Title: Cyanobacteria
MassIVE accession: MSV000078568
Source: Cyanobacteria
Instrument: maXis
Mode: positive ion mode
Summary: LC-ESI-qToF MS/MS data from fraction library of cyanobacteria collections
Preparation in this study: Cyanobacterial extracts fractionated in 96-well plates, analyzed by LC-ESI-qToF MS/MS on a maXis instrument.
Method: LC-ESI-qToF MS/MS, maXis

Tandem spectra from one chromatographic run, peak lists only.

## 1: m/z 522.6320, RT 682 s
270.244/19.2 270.314/5.2 271.323/4.7 298.273/16.7
326.307/6.0 385.188/4.2 389.847/4.1 520.432/100.0
520.579/8.4

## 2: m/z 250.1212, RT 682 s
100.905/93.9 135.053/100.0

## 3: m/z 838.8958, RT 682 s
47.976/8.1 130.160/8.2 159.967/5.6 226.952/100.0
256.128/6.0 294.928/6.5 362.929/23.5 362.986/6.7
363.961/5.6 373.238/6.0 418.269/7.0 430.910/31.3
458.283/5.9 488.085/5.9 515.480/7.4 566.885/34.7
567.883/5.6 571.359/6.2 634.875/25.7 699.004/5.8
702.866/15.0 703.874/9.6 704.878/6.0 719.512/6.7
770.847/10.6 771.900/6.0 835.529/5.8 836.563/6.0

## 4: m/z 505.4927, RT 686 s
140.045/23.3 184.889/18.6 236.134/19.5 238.255/21.9
301.176/36.2 301.219/26.2 316.795/18.6 320.864/31.0
323.318/18.6 371.168/41.4 380.788/21.4 381.177/17.6
388.835/34.3 400.417/18.1 431.241/18.1 439.143/40.0
446.752/19.5 463.157/24.3 475.418/19.0 498.090/19.5
502.344/34.3 502.492/100.0 503.333/19.5 503.401/31.9
503.435/91.9 503.502/32.4 503.818/20.0 503.880/27.6

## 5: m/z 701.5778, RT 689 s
147.115/4.2 154.072/4.0 158.964/22.0 218.913/4.3
226.952/38.4 227.954/4.7 228.951/4.0 250.105/9.8
294.934/6.3 347.292/4.3 362.926/22.9 430.913/86.1
431.913/7.9 432.918/4.6 498.904/25.4 566.882/19.3
629.584/4.8 634.869/6.0 637.991/4.7 641.413/6.9
697.639/4.2 698.485/77.9 698.638/5.6 698.923/5.0
698.988/100.0 699.420/4.0 699.490/37.2 699.989/19.2

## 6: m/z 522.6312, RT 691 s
92.933/22.9 182.903/22.9 184.889/39.5 226.244/23.9
226.947/23.9 252.883/24.9 256.262/21.0 259.249/23.9
270.317/54.1 271.315/41.0 298.266/44.4 300.277/33.7
327.241/21.9 354.341/21.5 360.870/21.0 379.063/26.3
398.020/22.9 479.371/21.5 479.432/34.1 480.509/46.3
492.545/27.3 500.692/21.9 507.578/24.9 518.203/21.0
519.431/21.5 519.855/23.9 520.437/100.0 520.575/60.5

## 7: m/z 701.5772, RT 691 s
102.999/6.2 135.048/6.0 158.965/18.1 226.951/59.3
250.102/9.1 263.199/6.2 306.258/7.8 337.885/7.4
358.157/5.8 362.925/24.9 393.329/6.0 419.328/6.1
430.800/5.8 430.914/55.6 431.922/10.1 449.883/6.2
495.562/6.5 498.900/34.7 499.899/6.6 566.891/14.0
634.893/11.0 680.446/6.7 692.431/6.0 697.511/6.0
698.486/100.0 698.988/66.3 699.491/35.9 699.997/15.4

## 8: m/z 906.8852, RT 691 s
158.964/10.8 226.952/100.0 245.180/8.0 294.931/8.1
295.954/7.3 362.920/28.4 363.947/8.1 368.062/9.6
407.204/7.6 430.913/8.8 437.184/7.6 498.892/17.6
533.221/11.0 565.287/7.6 566.871/15.8 593.238/19.1
594.233/10.0 595.246/7.6 619.295/8.1 634.880/23.8
702.869/19.4 702.967/8.0 725.383/10.3 770.851/11.6
838.851/8.0 903.547/11.5 904.578/8.6 904.660/9.6

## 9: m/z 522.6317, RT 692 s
158.965/33.0 184.891/24.7 204.066/27.1 256.259/25.9
267.101/25.9 268.298/34.1 269.320/27.1 270.249/25.9
270.314/93.5 270.880/31.8 271.315/30.0 293.713/26.5
298.267/30.0 299.272/54.1 326.313/35.3 385.139/28.2
388.845/46.5 419.296/25.9 442.469/29.4 480.513/72.9
481.524/31.8 495.872/25.9 506.525/28.8 507.376/25.9
519.832/29.4 520.434/85.9 520.583/100.0 520.677/25.3

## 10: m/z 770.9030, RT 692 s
158.965/32.2 226.951/100.0 227.952/7.7 251.073/7.3
275.201/7.5 299.119/10.1 311.256/8.0 361.949/8.5
362.926/21.6 389.223/7.5 420.870/8.2 430.913/40.1
456.289/7.5 458.357/7.7 471.327/8.7 498.900/43.0
499.903/10.8 503.042/8.2 566.887/31.0 585.504/7.5
605.653/8.2 634.870/7.7 700.896/7.5 702.859/17.8
705.541/9.1 741.997/9.1 767.590/8.7 768.537/9.1

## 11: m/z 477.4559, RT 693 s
133.883/33.7 136.010/51.4 158.060/35.5 158.963/39.3
228.236/81.3 234.194/38.3 241.208/36.5 256.267/100.0
275.129/49.6 276.960/40.2 283.704/44.9 284.291/56.1
294.949/41.1 336.194/39.3 358.421/47.7 358.700/36.5
362.873/34.6 390.426/34.6 446.770/38.3 462.508/36.5
466.690/36.5 474.282/48.6 474.292/39.3 474.764/43.0
475.115/43.9 475.322/65.4 475.456/69.2

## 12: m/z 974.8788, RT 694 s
117.854/8.0 226.950/39.4 342.400/8.5 362.925/17.9
401.945/8.5 430.915/31.1 432.926/7.5 494.565/100.0
495.568/42.1 496.567/7.7 502.016/8.0 566.883/11.4
567.917/9.6 568.884/8.4 631.379/8.7 640.458/8.7
673.271/8.7 701.292/9.2 703.618/7.5 838.830/17.9
892.825/8.0 921.500/7.8 923.857/8.5 953.553/11.4
970.707/8.0 971.548/18.4 971.698/7.5 972.554/21.3

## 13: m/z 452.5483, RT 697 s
53.961/78.8 139.152/60.6 158.967/89.4 183.210/60.6
202.216/60.6 223.233/71.2 226.953/100.0 230.254/71.2
236.906/80.3 259.028/56.1 261.023/80.3 270.978/53.0
316.208/62.1 323.243/63.6 352.803/56.1 371.169/71.2
385.176/74.3 386.112/53.0 386.174/72.8 388.850/53.0
414.258/54.6 420.380/54.6 420.462/57.6 423.423/62.1
436.473/53.0 450.288/40.9 450.398/63.6 450.736/53.0

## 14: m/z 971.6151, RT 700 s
158.962/17.9 173.067/10.9 215.111/11.9 226.951/100.0
243.108/11.5 294.935/30.6 362.926/51.1 430.916/31.0
438.491/13.8 494.564/65.7 495.567/34.3 537.220/10.9
566.894/19.7 589.229/13.5 634.873/13.5 644.261/11.5
702.863/22.6 729.296/18.1 733.148/10.9 838.836/14.0
954.524/14.0 967.565/15.0 968.567/13.8 968.686/12.1
968.704/18.5 968.767/10.7 969.550/22.8 969.630/20.9

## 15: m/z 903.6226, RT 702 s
147.084/11.8 158.964/26.9 226.952/100.0 227.959/21.9
236.135/10.8 362.923/30.8 430.910/23.2 475.224/12.0
498.898/35.1 501.235/11.2 547.244/18.5 559.219/13.1
564.239/16.8 565.238/15.9 566.884/18.5 575.228/16.3
591.251/15.7 592.256/13.8 607.258/45.2 608.256/22.4
624.253/14.8 625.266/40.4 626.256/19.6 634.878/32.0
702.868/26.4 770.850/16.6 854.526/11.6 899.657/11.0

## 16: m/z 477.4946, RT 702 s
135.113/38.3 144.140/41.1 158.962/40.2 200.948/38.3
226.953/44.8 227.995/33.6 228.230/82.2 242.290/56.1
242.929/37.4 256.160/36.5 256.265/100.0 284.036/36.5
312.323/31.8 320.871/35.5 361.150/40.2 408.936/42.1
411.080/47.7 430.829/39.2 456.326/33.6 474.321/34.6
475.318/40.2 475.402/44.8 475.761/38.3

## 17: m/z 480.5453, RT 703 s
158.965/32.2 185.981/31.5 226.948/51.1 229.235/28.7
242.932/30.1 256.261/100.0 274.277/30.8 279.011/32.2
284.301/30.1 298.304/29.4 299.195/28.7 319.067/27.3
341.281/27.3 346.985/31.5 369.782/26.6 380.800/28.0
390.673/28.7 411.096/27.3 422.100/28.7 428.012/29.4
432.433/32.9 433.439/28.7 456.828/25.9 461.459/31.5
477.460/66.4 478.254/26.6 478.471/49.0 478.517/31.5

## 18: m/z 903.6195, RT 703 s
146.021/8.8 156.993/9.9 158.964/24.5 226.950/100.0
362.923/20.7 430.914/21.6 494.561/8.8 500.224/9.3
547.229/11.2 548.236/10.4 549.262/10.6 563.226/8.8
565.255/9.7 593.218/12.1 596.270/10.1 606.481/9.0
607.255/28.0 608.258/19.8 609.194/9.3 609.256/10.6
625.263/31.5 634.869/15.4 702.863/11.5 703.852/9.7
818.901/9.7 825.480/9.7 885.498/9.9 886.526/9.3

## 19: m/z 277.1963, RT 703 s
161.132/100.0 164.918/67.9 235.905/79.2 260.118/75.4
275.119/75.4 275.144/84.9 275.164/73.6

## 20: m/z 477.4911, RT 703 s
135.007/48.9 226.944/51.1 228.229/56.8 242.278/50.0
256.262/100.0 270.978/47.7 287.265/48.9 344.128/38.6
377.201/50.0 438.454/39.8 439.159/40.9 474.313/61.4
474.503/50.0 475.333/84.1 475.444/39.8

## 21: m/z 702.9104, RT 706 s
83.049/9.5 158.965/20.7 182.053/9.5 226.951/81.2
227.947/9.7 234.206/8.4 274.182/9.7 335.847/9.7
362.924/32.4 379.927/9.5 430.914/100.0 431.267/8.4
431.912/8.6 457.152/10.4 495.261/8.8 498.904/18.5
543.157/9.9 561.245/8.8 566.882/17.7 567.886/9.0
573.403/8.8 621.387/8.6 627.524/9.1 699.001/14.3
699.379/9.5 699.492/23.4 699.754/9.7 700.602/14.1

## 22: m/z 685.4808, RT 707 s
142.086/24.3 146.117/28.2 167.144/30.4 217.112/32.0
226.950/100.0 243.178/27.1 269.144/25.4 273.135/30.4
281.056/28.2 301.220/24.3 362.920/29.8 369.312/31.5
379.916/24.3 429.129/24.9 491.358/26.5 518.994/25.4
544.387/27.1 549.435/27.6 561.401/27.1 617.516/33.7
618.514/25.4 635.100/25.4 666.801/25.4 678.134/29.3
681.551/25.4 682.710/34.3 683.447/45.3 683.526/24.9

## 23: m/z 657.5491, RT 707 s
158.970/56.2 166.086/66.6 183.105/57.3 211.148/67.7
220.864/61.4 226.952/100.0 234.112/50.0 298.913/45.8
305.173/45.8 306.250/63.5 320.259/59.4 336.262/45.8
365.263/53.1 387.310/41.6 452.196/46.9 475.918/47.9
489.341/46.9 491.420/56.2 521.363/43.7 523.297/62.5
531.366/50.0 532.353/69.8 559.488/42.7 566.244/53.1
615.261/46.9 650.209/45.8 654.520/86.4 655.520/84.3

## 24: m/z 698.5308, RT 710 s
131.965/10.7 158.960/22.0 160.973/9.2 192.135/10.2
212.208/12.6 226.950/100.0 227.956/11.9 285.120/9.0
294.939/22.0 354.903/10.0 357.152/8.5 362.927/24.1
423.884/8.5 430.914/36.5 431.386/11.5 477.143/9.0
497.406/11.5 498.902/25.8 561.456/10.0 566.884/15.1
579.504/9.0 634.867/16.4 646.899/9.0 665.007/8.3
674.965/9.4 679.014/8.5 685.428/9.4 694.490/8.3

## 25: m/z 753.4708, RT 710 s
93.876/4.9 144.128/5.7 158.968/4.6 226.955/10.1
269.098/5.9 333.062/5.5 397.315/11.1 412.356/4.5
430.912/9.7 442.288/4.5 447.897/6.5 455.421/4.8
488.798/4.6 500.335/4.5 515.011/5.3 550.042/4.6
685.437/100.0 685.581/4.7 685.641/5.9 686.437/31.8
687.444/14.6 690.026/4.6 695.339/5.4 709.375/22.4
710.388/17.8 711.386/14.7 712.373/6.4 750.555/6.0

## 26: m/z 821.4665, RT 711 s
146.117/5.2 157.086/5.2 158.153/10.5 161.111/34.4
162.132/5.2 226.949/11.9 230.934/6.1 243.944/8.5
312.299/5.6 359.216/6.6 385.025/5.2 479.349/5.4
490.802/5.2 515.885/5.3 541.284/7.0 546.914/5.6
566.916/5.7 595.809/5.4 660.806/5.3 672.134/5.8
683.090/5.4 684.449/5.7 685.432/100.0 686.438/30.6
686.627/6.0 687.448/17.5 703.431/5.6 716.512/5.7

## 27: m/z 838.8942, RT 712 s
173.076/11.5 175.123/15.5 178.129/6.9 226.952/100.0
228.954/12.2 293.876/6.8 294.943/9.0 296.979/6.6
331.260/8.0 362.927/27.7 430.915/28.1 431.924/11.2
439.121/6.6 496.306/6.8 498.910/10.7 505.226/6.6
507.286/6.5 510.343/8.1 540.881/6.5 549.379/6.8
559.515/6.5 566.891/20.0 568.936/9.3 685.456/10.7
686.431/6.9 702.871/15.2 704.867/9.3 819.544/6.5

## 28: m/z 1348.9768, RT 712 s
226.953/3.5 498.894/3.1 685.434/100.0 686.436/47.4
687.441/15.5

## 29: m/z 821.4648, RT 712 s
44.909/6.4 157.082/11.9 158.102/6.6 161.023/5.5
161.107/16.4 163.121/7.3 164.142/5.9 226.951/16.2
296.019/6.2 327.918/5.5 362.926/10.0 465.319/5.9
488.327/7.3 489.326/6.4 490.330/5.6 573.817/5.6
682.835/6.4 685.214/7.3 685.434/100.0 685.600/6.0
686.439/46.8 687.443/13.5 688.549/5.7 703.843/5.7
753.425/8.3 817.583/6.0 818.608/10.4 819.606/6.2

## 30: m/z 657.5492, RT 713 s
158.962/57.5 185.132/100.0 226.954/46.2 242.928/45.0
252.878/57.5 271.177/62.5 285.143/53.8 356.215/57.5
381.918/71.2 390.389/55.0 406.942/46.2 419.282/55.0
438.324/55.0 441.300/45.0 455.433/47.5 495.560/47.5
546.159/46.2 562.365/61.2 571.394/50.0 607.381/48.8
622.880/52.5 633.428/53.8 636.447/56.2 653.453/46.2
654.430/50.0 654.466/47.5 654.530/76.3 655.498/90.0
